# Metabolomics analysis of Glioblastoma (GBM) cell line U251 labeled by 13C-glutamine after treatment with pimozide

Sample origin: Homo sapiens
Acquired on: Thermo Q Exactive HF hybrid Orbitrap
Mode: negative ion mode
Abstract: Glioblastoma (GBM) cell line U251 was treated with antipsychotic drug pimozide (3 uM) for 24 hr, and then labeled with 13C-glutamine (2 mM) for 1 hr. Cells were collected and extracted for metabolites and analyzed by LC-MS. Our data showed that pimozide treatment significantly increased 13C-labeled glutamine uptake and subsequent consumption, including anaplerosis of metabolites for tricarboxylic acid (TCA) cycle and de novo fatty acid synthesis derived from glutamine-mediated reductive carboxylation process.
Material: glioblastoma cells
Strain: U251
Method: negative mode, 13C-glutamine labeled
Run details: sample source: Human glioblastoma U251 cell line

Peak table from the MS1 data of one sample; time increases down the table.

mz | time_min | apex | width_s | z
624.894 | 6.86 | 1.6e5 | 1 | -
472.945 | 6.86 | 1.6e5 | 1 | -
442.955 | 6.87 | 9.5e5 | 1 | 1
526.916 | 6.87 | 9.4e5 | 1 | 1
594.903 | 6.87 | 6.6e5 | 1 | -
664.847 | 6.87 | 5.6e5 | 1 | -
552.856 | 6.87 | 5.2e5 | 1 | -
650.832 | 6.87 | 4.7e5 | 1 | -
732.838 | 6.87 | 2.7e5 | 1 | -
584.847 | 6.87 | 2.2e5 | 1 | -
104.954 | 6.87 | 1.9e5 | 8 | -
468.896 | 6.87 | 1.0e6 | 1 | -
550.898 | 6.87 | 9.6e5 | 1 | -
564.915 | 6.87 | 9.5e5 | 1 | 1
510.942 | 6.87 | 9.0e5 | 1 | -
648.875 | 6.87 | 6.4e5 | 1 | -
102.957 | 6.87 | 6.1e5 | 4 | -
578.931 | 6.87 | 5.5e5 | 1 | -
634.860 | 6.87 | 4.6e5 | 1 | -
662.891 | 6.87 | 4.3e5 | 1 | -
291.007 | 6.87 | 4.2e5 | 1 | -
632.903 | 6.87 | 3.8e5 | 1 | -
536.883 | 6.87 | 3.8e5 | 1 | -
646.918 | 6.87 | 3.5e5 | 1 | -
618.887 | 6.87 | 3.3e5 | 1 | -
608.920 | 6.87 | 2.8e5 | 1 | -
524.958 | 6.87 | 2.4e5 | 1 | -
716.864 | 6.87 | 2.4e5 | 1 | -
592.946 | 6.87 | 2.2e5 | 1 | -
702.848 | 6.87 | 2.0e5 | 1 | -
620.844 | 6.87 | 2.0e5 | 1 | -
676.907 | 6.87 | 1.8e5 | 1 | -
730.879 | 6.87 | 1.8e5 | 1 | -
417.985 | 6.87 | 1.7e5 | 2 | -
466.937 | 6.87 | 1.0e6 | 1 | -
480.953 | 6.87 | 8.9e5 | 1 | -
358.994 | 6.87 | 6.7e5 | 1 | -
426.982 | 6.87 | 5.7e5 | 1 | -
494.968 | 6.87 | 4.7e5 | 1 | -
452.922 | 6.87 | 4.3e5 | 1 | -
534.924 | 6.87 | 3.2e5 | 1 | -
660.933 | 6.87 | 1.7e5 | 1 | -
630.944 | 6.87 | 1.4e5 | 1 | -
548.940 | 6.87 | 3.7e5 | 1 | -
562.957 | 6.87 | 2.3e5 | 1 | -
280.052 | 6.87 | 2.0e5 | 2 | -
616.928 | 6.87 | 1.8e5 | 1 | -
402.011 | 6.87 | 1.5e5 | 1 | -
266.036 | 6.88 | 5.2e5 | 2 | -
334.024 | 6.88 | 3.6e5 | 2 | -
277.995 | 6.88 | 2.8e5 | 1 | -
440.997 | 6.88 | 1.3e5 | 1 | -
432.001 | 6.88 | 1.3e5 | 2 | -
348.040 | 6.88 | 1.5e5 | 2 | -
222.983 | 6.88 | 1.2e5 | 4 | -
343.943 | 6.90 | 1.7e5 | 2 | -
259.982 | 6.90 | 3.7e5 | 3 | -
156.028 | 6.91 | 5.3e5 | 3 | -
206.010 | 6.91 | 2.6e5 | 3 | -
207.968 | 6.91 | 2.1e5 | 3 | -
164.039 | 6.91 | 4.4e5 | 3 | 1
232.026 | 6.91 | 3.3e5 | 3 | -
273.997 | 6.91 | 1.9e5 | 3 | -
149.007 | 6.91 | 1.8e5 | 3 | -
395.957 | 6.91 | 1.2e5 | 1 | -
327.969 | 6.91 | 3.0e5 | 3 | -
341.985 | 6.91 | 1.7e5 | 3 | -
409.972 | 6.91 | 1.3e5 | 2 | -
100.933 | 6.92 | 3.2e5 | 8 | -
265.047 | 6.92 | 1.7e5 | 2 | -
347.103 | 6.92 | 1.7e5 | 2 | -
144.923 | 6.92 | 1.2e5 | 3 | -
269.999 | 6.92 | 1.9e5 | 3 | -
337.986 | 6.92 | 3.8e5 | 3 | -
259.090 | 6.92 | 1.1e6 | 2 | 1
268.041 | 6.92 | 1.0e6 | 3 | 1
336.028 | 6.92 | 9.2e5 | 3 | 1
202.012 | 6.92 | 6.4e5 | 3 | -
404.016 | 6.92 | 5.5e5 | 3 | -
390.000 | 6.92 | 5.3e5 | 3 | -
418.031 | 6.92 | 2.2e5 | 3 | -
405.974 | 6.92 | 2.1e5 | 3 | -
352.002 | 6.92 | 2.0e5 | 2 | -
419.989 | 6.92 | 1.7e5 | 3 | -
115.920 | 6.92 | 1.5e5 | 7 | -
487.976 | 6.92 | 1.4e5 | 2 | -
74.025 | 6.92 | 4.0e5 | 3 | -
327.078 | 6.92 | 2.2e5 | 2 | -
350.044 | 6.92 | 1.9e5 | 2 | -
473.961 | 6.92 | 1.2e5 | 1 | -
472.003 | 6.93 | 2.9e5 | 3 | -
486.018 | 6.93 | 1.8e5 | 3 | -
282.057 | 6.93 | 1.2e5 | 2 | -
457.987 | 6.93 | 1.9e5 | 3 | -
539.989 | 6.94 | 1.5e5 | 2 | -
132.924 | 6.94 | 1.3e5 | 4 | -
384.104 | 6.94 | 1.6e5 | 2 | -
242.079 | 6.94 | 1.6e5 | 3 | -
302.100 | 6.95 | 9.8e5 | 4 | 1
438.075 | 6.95 | 2.1e5 | 3 | -
452.091 | 6.95 | 1.4e5 | 2 | -
370.088 | 6.95 | 3.8e5 | 4 | -
632.902 | 6.96 | 2.3e5 | 11 | -
416.924 | 6.96 | 1.2e5 | 2 | -
536.883 | 6.96 | 1.9e5 | 3 | -
250.964 | 6.97 | 2.7e5 | 12 | -
618.887 | 6.97 | 2.0e5 | 4 | -
592.946 | 6.98 | 1.3e5 | 3 | -
210.007 | 6.98 | 1.3e5 | 9 | -
272.960 | 6.99 | 2.4e5 | 2 | -
250.978 | 6.99 | 1.6e5 | 2 | -
340.947 | 6.99 | 1.5e5 | 2 | -
115.003 | 6.99 | 7.9e5 | 2 | -
182.991 | 6.99 | 7.1e5 | 2 | -
176.000 | 6.99 | 6.7e5 | 3 | -
129.005 | 7.00 | 4.1e5 | 19 | -
311.974 | 7.00 | 1.5e5 | 2 | -
190.015 | 7.00 | 1.2e5 | 1 | -
524.959 | 7.00 | 1.2e5 | 2 | -
108.012 | 7.00 | 5.1e5 | 3 | -
128.035 | 7.00 | 6.7e5 | 3 | -
500.972 | 7.00 | 1.3e5 | 3 | -
432.985 | 7.01 | 2.4e5 | 3 | -
243.987 | 7.01 | 1.6e5 | 2 | -
595.033 | 7.01 | 1.3e5 | 2 | -
445.042 | 7.01 | 4.9e5 | 3 | 1
581.016 | 7.01 | 3.1e5 | 3 | -
447.000 | 7.01 | 2.5e5 | 3 | -
379.013 | 7.01 | 2.0e5 | 3 | -
634.988 | 7.01 | 1.9e5 | 3 | -
500.017 | 7.01 | 1.1e5 | 3 | -
377.055 | 7.01 | 4.4e5 | 3 | -
513.029 | 7.01 | 4.3e5 | 4 | -
381.100 | 7.01 | 4.0e5 | 2 | -
449.087 | 7.01 | 2.2e5 | 2 | -
582.975 | 7.01 | 1.2e5 | 3 | -
313.112 | 7.01 | 5.1e5 | 2 | 1
484.998 | 7.01 | 4.9e5 | 3 | -
567.001 | 7.01 | 4.0e5 | 3 | -
297.010 | 7.01 | 2.7e5 | 3 | -
499.013 | 7.01 | 7.3e5 | 3 | -
282.040 | 7.01 | 4.3e5 | 3 | -
309.067 | 7.01 | 2.7e5 | 3 | -
552.985 | 7.01 | 2.5e5 | 2 | -
223.020 | 7.01 | 2.0e5 | 8 | -
649.005 | 7.01 | 2.0e5 | 2 | -
146.059 | 7.01 | 1.9e5 | 3 | -
418.014 | 7.01 | 1.7e5 | 2 | -
731.007 | 7.01 | 1.3e5 | 1 | -
364.998 | 7.02 | 3.8e5 | 3 | -
229.023 | 7.02 | 3.8e5 | 3 | -
84.991 | 7.02 | 1.9e5 | 14 | -
514.987 | 7.02 | 1.5e5 | 3 | -
196.993 | 7.02 | 1.3e5 | 3 | -
101.072 | 7.02 | 1.4e5 | 1 | -
527.045 | 7.02 | 1.4e5 | 2 | -
318.952 | 7.02 | 1.9e5 | 11 | -
359.997 | 7.02 | 1.7e5 | 2 | -
481.956 | 7.02 | 2.9e5 | 10 | -
264.979 | 7.02 | 2.5e5 | 11 | -
277.995 | 7.03 | 3.3e5 | 11 | -
109.986 | 7.03 | 2.2e5 | 8 | -
113.981 | 7.03 | 4.6e5 | 16 | -
373.010 | 7.03 | 2.2e5 | 4 | -
400.955 | 7.03 | 1.5e5 | 6 | -
590.987 | 7.03 | 1.3e5 | 2 | -
452.922 | 7.03 | 1.1e6 | 10 | -
534.924 | 7.03 | 1.0e6 | 9 | 1
562.956 | 7.03 | 8.7e5 | 9 | -
520.909 | 7.03 | 4.4e5 | 10 | -
508.984 | 7.03 | 4.2e5 | 9 | -
440.997 | 7.03 | 3.5e5 | 10 | -
576.972 | 7.03 | 3.4e5 | 9 | -
684.916 | 7.03 | 2.0e5 | 4 | -
616.929 | 7.04 | 6.1e5 | 9 | -
346.983 | 7.04 | 1.3e5 | 4 | -
563.959 | 7.04 | 1.3e5 | 4 | -
182.977 | 7.05 | 2.0e5 | 9 | -
142.020 | 7.05 | 2.0e5 | 14 | -
317.951 | 7.05 | 5.0e5 | 11 | -
602.912 | 7.05 | 4.2e5 | 9 | -
549.944 | 7.05 | 1.7e5 | 4 | 1
291.007 | 7.05 | 6.6e5 | 12 | -
630.944 | 7.05 | 5.2e5 | 9 | -
564.915 | 7.05 | 4.8e5 | 12 | 1
399.954 | 7.05 | 4.2e5 | 10 | -
550.898 | 7.05 | 4.1e5 | 12 | -
578.930 | 7.05 | 2.9e5 | 11 | -
644.960 | 7.05 | 2.7e5 | 7 | -
698.932 | 7.05 | 1.8e5 | 4 | -
588.896 | 7.05 | 1.6e5 | 2 | -
712.947 | 7.05 | 1.2e5 | 4 | -
345.982 | 7.06 | 4.6e5 | 11 | -
670.900 | 7.06 | 1.4e5 | 1 | -
646.918 | 7.07 | 1.8e5 | 5 | -
303.083 | 7.07 | 1.2e5 | 2 | -
199.033 | 7.08 | 5.8e5 | 3 | -
335.008 | 7.08 | 1.3e5 | 2 | -
131.046 | 7.08 | 7.3e5 | 3 | -
267.021 | 7.08 | 1.5e5 | 2 | -
245.043 | 7.09 | 2.4e5 | 3 | -
427.984 | 7.09 | 1.4e5 | 2 | -
313.030 | 7.09 | 1.1e5 | 1 | -
250.030 | 7.09 | 4.3e5 | 2 | -
228.049 | 7.09 | 1.9e5 | 2 | -
182.043 | 7.10 | 6.3e5 | 3 | -
318.018 | 7.10 | 2.3e5 | 2 | -
152.992 | 7.11 | 1.4e5 | 5 | -
184.034 | 7.11 | 1.1e5 | 2 | -
289.067 | 7.12 | 1.7e5 | 2 | -
311.049 | 7.12 | 1.3e5 | 1 | -
195.051 | 7.12 | 2.5e5 | 5 | -
621.990 | 7.12 | 1.2e5 | 3 | -
387.114 | 7.12 | 1.1e5 | 1 | -
292.002 | 7.13 | 1.2e5 | 2 | -
657.123 | 7.13 | 1.2e5 | 2 | -
142.012 | 7.14 | 7.7e5 | 3 | -
426.034 | 7.14 | 1.2e5 | 2 | -
74.025 | 7.14 | 3.8e5 | 3 | -
156.028 | 7.14 | 1.5e5 | 3 | -
600.007 | 7.14 | 1.1e5 | 2 | -
434.001 | 7.14 | 3.6e5 | 3 | -
432.042 | 7.14 | 2.0e5 | 3 | -
412.019 | 7.14 | 8.0e5 | 3 | 1
350.040 | 7.14 | 7.6e5 | 3 | 1
149.007 | 7.14 | 4.1e5 | 3 | -
554.002 | 7.14 | 3.5e5 | 3 | -
500.030 | 7.14 | 3.4e5 | 3 | -
480.006 | 7.14 | 2.7e5 | 3 | -
568.018 | 7.14 | 2.4e5 | 3 | -
679.106 | 7.14 | 1.7e5 | 2 | -
366.014 | 7.14 | 1.5e5 | 2 | -
635.142 | 7.14 | 1.4e5 | 1 | -
486.014 | 7.15 | 1.1e6 | 3 | 1
344.032 | 7.15 | 1.0e6 | 3 | 1
478.048 | 7.15 | 4.1e5 | 3 | -
501.988 | 7.15 | 3.0e5 | 3 | 1
532.019 | 7.15 | 2.8e5 | 2 | -
569.976 | 7.15 | 1.4e5 | 3 | -
189.039 | 7.15 | 1.4e5 | 2 | -
272.088 | 7.15 | 1.3e5 | 2 | -
193.017 | 7.16 | 1.2e5 | 4 | -
430.898 | 7.17 | 1.3e5 | 1 | -
161.045 | 7.18 | 3.1e5 | 4 | -
222.062 | 7.18 | 1.3e5 | 2 | -
181.060 | 7.18 | 1.2e5 | 2 | -
167.997 | 7.21 | 1.7e5 | 3 | -
254.926 | 7.22 | 1.2e5 | 3 | -
96.969 | 7.22 | 5.6e5 | 6 | -
236.978 | 7.22 | 5.1e5 | 4 | -
304.965 | 7.22 | 1.5e5 | 3 | -
188.971 | 7.22 | 1.1e5 | 5 | -
375.984 | 7.23 | 1.4e5 | 2 | -
168.991 | 7.23 | 6.5e5 | 6 | -
390.000 | 7.23 | 1.6e5 | 2 | -
521.979 | 7.23 | 1.4e5 | 2 | -
254.025 | 7.23 | 3.0e5 | 3 | -
322.013 | 7.23 | 2.9e5 | 2 | -
307.997 | 7.24 | 4.0e5 | 2 | 1
453.992 | 7.24 | 2.9e5 | 3 | -
439.977 | 7.24 | 2.7e5 | 3 | -
481.228 | 7.24 | 1.5e5 | 2 | -
113.061 | 7.24 | 1.3e5 | 1 | -
468.008 | 7.24 | 1.3e5 | 2 | -
332.034 | 7.24 | 1.1e5 | 2 | -
240.010 | 7.24 | 6.1e5 | 3 | 1
387.114 | 7.24 | 2.8e5 | 2 | -
379.197 | 7.24 | 2.7e5 | 2 | -
187.997 | 7.24 | 2.5e5 | 2 | -
318.018 | 7.25 | 1.1e6 | 4 | 1
407.192 | 7.25 | 3.0e5 | 2 | -
395.192 | 7.25 | 3.0e5 | 2 | -
391.197 | 7.25 | 2.3e5 | 2 | -
453.233 | 7.25 | 2.3e5 | 2 | -
321.155 | 7.25 | 1.9e5 | 2 | -
371.989 | 7.25 | 8.7e5 | 5 | -
295.052 | 7.25 | 6.7e5 | 2 | -
363.039 | 7.25 | 3.5e5 | 2 | -
465.233 | 7.25 | 1.6e5 | 2 | -
400.021 | 7.25 | 1.6e5 | 2 | -
469.966 | 7.25 | 1.3e5 | 2 | -
431.026 | 7.25 | 1.2e5 | 1 | -
319.976 | 7.25 | 9.3e5 | 5 | 1
427.032 | 7.25 | 7.1e5 | 3 | -
386.005 | 7.25 | 6.3e5 | 5 | -
266.004 | 7.25 | 2.1e5 | 4 | -
338.025 | 7.25 | 1.8e5 | 2 | -
446.151 | 7.25 | 1.7e5 | 2 | -
189.013 | 7.25 | 1.6e5 | 2 | -
311.026 | 7.25 | 1.4e5 | 1 | -
510.993 | 7.25 | 1.4e5 | 2 | -
192.033 | 7.25 | 1.4e5 | 2 | -
441.048 | 7.25 | 1.3e5 | 2 | -
455.951 | 7.25 | 1.2e5 | 2 | -
170.032 | 7.25 | 1.2e5 | 2 | -
379.013 | 7.25 | 1.2e5 | 1 | -
360.007 | 7.25 | 1.1e5 | 1 | -
550.060 | 7.25 | 2.0e5 | 2 | -
224.989 | 7.25 | 1.6e5 | 1 | -
247.033 | 7.25 | 1.6e5 | 1 | -
72.009 | 7.25 | 1.2e5 | 2 | -
184.002 | 7.26 | 3.2e5 | 4 | -
253.987 | 7.26 | 1.7e5 | 2 | -
204.004 | 7.26 | 1.7e5 | 4 | -
115.921 | 7.26 | 1.5e5 | 3 | -
195.051 | 7.26 | 3.3e5 | 3 | -
333.992 | 7.26 | 3.2e5 | 5 | -
443.006 | 7.26 | 3.0e5 | 3 | -
234.044 | 7.26 | 2.3e5 | 2 | 1
544.053 | 7.26 | 1.9e5 | 2 | -
212.029 | 7.26 | 1.3e5 | 1 | -
200.023 | 7.26 | 1.2e5 | 2 | -
509.034 | 7.26 | 1.1e5 | 2 | -
331.054 | 7.26 | 9.5e5 | 2 | 1
353.036 | 7.26 | 9.5e5 | 3 | 1
74.025 | 7.26 | 8.2e5 | 3 | -
375.018 | 7.26 | 8.2e5 | 3 | 1
147.043 | 7.26 | 5.9e5 | 3 | -
278.000 | 7.26 | 5.4e5 | 2 | -
506.097 | 7.26 | 5.3e5 | 2 | -
528.078 | 7.26 | 4.7e5 | 2 | -
138.971 | 7.26 | 4.5e5 | 2 | -
495.019 | 7.26 | 3.1e5 | 3 | -
145.051 | 7.26 | 3.1e5 | 4 | -
387.964 | 7.26 | 3.1e5 | 5 | -
94.981 | 7.26 | 2.2e5 | 2 | -
484.115 | 7.26 | 2.1e5 | 2 | -
522.071 | 7.26 | 1.9e5 | 1 | -
289.044 | 7.26 | 1.4e5 | 2 | -
88.040 | 7.26 | 1.4e5 | 1 | -
226.984 | 7.26 | 1.3e5 | 3 | -
230.007 | 7.26 | 8.7e5 | 4 | 1
167.018 | 7.26 | 4.6e5 | 3 | -
100.933 | 7.27 | 2.8e5 | 8 | -
129.019 | 7.27 | 1.7e5 | 2 | -
151.062 | 7.27 | 1.6e5 | 2 | -
152.002 | 7.27 | 2.7e5 | 3 | -
216.038 | 7.27 | 2.6e5 | 4 | -
207.049 | 7.28 | 2.4e5 | 3 | -
118.051 | 7.28 | 1.4e5 | 4 | -
251.034 | 7.28 | 1.1e5 | 3 | -
145.062 | 7.28 | 2.2e5 | 3 | -
252.992 | 7.28 | 1.9e5 | 4 | -
232.924 | 7.28 | 1.5e5 | 1 | -
335.950 | 7.28 | 1.2e5 | 3 | -
181.029 | 7.28 | 1.7e5 | 2 | -
173.045 | 7.28 | 1.3e5 | 2 | -
189.039 | 7.28 | 4.2e5 | 4 | -
453.233 | 7.28 | 2.0e5 | 2 | -
60.016 | 7.28 | 1.5e5 | 17 | -
308.098 | 7.28 | 1.3e5 | 1 | -
119.035 | 7.28 | 1.3e5 | 1 | -
401.979 | 7.29 | 2.4e5 | 5 | -
449.238 | 7.29 | 1.1e5 | 2 | -
267.962 | 7.29 | 1.3e5 | 3 | -
196.063 | 7.29 | 1.2e5 | 1 | -
333.155 | 7.29 | 3.6e5 | 3 | 1
391.197 | 7.29 | 2.7e5 | 3 | 1
321.155 | 7.29 | 2.2e5 | 2 | -
99.045 | 7.29 | 1.9e5 | 2 | -
317.160 | 7.29 | 1.6e5 | 3 | -
97.066 | 7.29 | 1.3e5 | 2 | -
379.161 | 7.29 | 1.3e5 | 2 | -
159.066 | 7.29 | 1.2e5 | 4 | -
407.191 | 7.29 | 3.7e5 | 2 | 1
395.192 | 7.29 | 3.0e5 | 2 | 1
481.228 | 7.29 | 1.6e5 | 2 | -
419.192 | 7.29 | 1.5e5 | 2 | -
527.270 | 7.29 | 1.1e5 | 1 | -
379.197 | 7.29 | 3.2e5 | 2 | 1
113.061 | 7.29 | 1.9e5 | 3 | -
469.228 | 7.29 | 1.9e5 | 2 | -
465.233 | 7.29 | 1.9e5 | 2 | -
155.071 | 7.29 | 1.7e5 | 2 | -
437.238 | 7.29 | 1.3e5 | 2 | -
409.207 | 7.29 | 1.2e5 | 1 | -
305.160 | 7.29 | 1.2e5 | 2 | -
435.223 | 7.29 | 1.2e5 | 2 | -
345.155 | 7.29 | 1.1e5 | 2 | -
428.940 | 7.32 | 1.3e5 | 6 | -
292.965 | 7.32 | 1.6e5 | 8 | -
291.007 | 7.32 | 1.4e5 | 7 | -
263.979 | 7.32 | 1.2e5 | 7 | -
398.950 | 7.33 | 3.1e5 | 6 | -
360.952 | 7.33 | 2.1e5 | 6 | -
414.924 | 7.33 | 1.8e5 | 6 | -
384.935 | 7.33 | 1.7e5 | 5 | -
662.101 | 7.33 | 5.1e5 | 3 | 1
346.937 | 7.33 | 4.0e5 | 7 | 1
332.921 | 7.33 | 2.6e5 | 7 | -
412.966 | 7.33 | 2.3e5 | 6 | -
730.089 | 7.33 | 1.5e5 | 3 | 1
358.994 | 7.33 | 1.5e5 | 6 | -
152.992 | 7.33 | 1.6e5 | 9 | -
282.035 | 7.35 | 4.2e5 | 3 | 1
171.007 | 7.36 | 1.2e5 | 3 | -
432.013 | 7.38 | 1.1e5 | 3 | 1
302.051 | 7.38 | 8.5e5 | 3 | 1
410.031 | 7.38 | 3.0e5 | 2 | 1
358.018 | 7.38 | 2.5e5 | 3 | 1
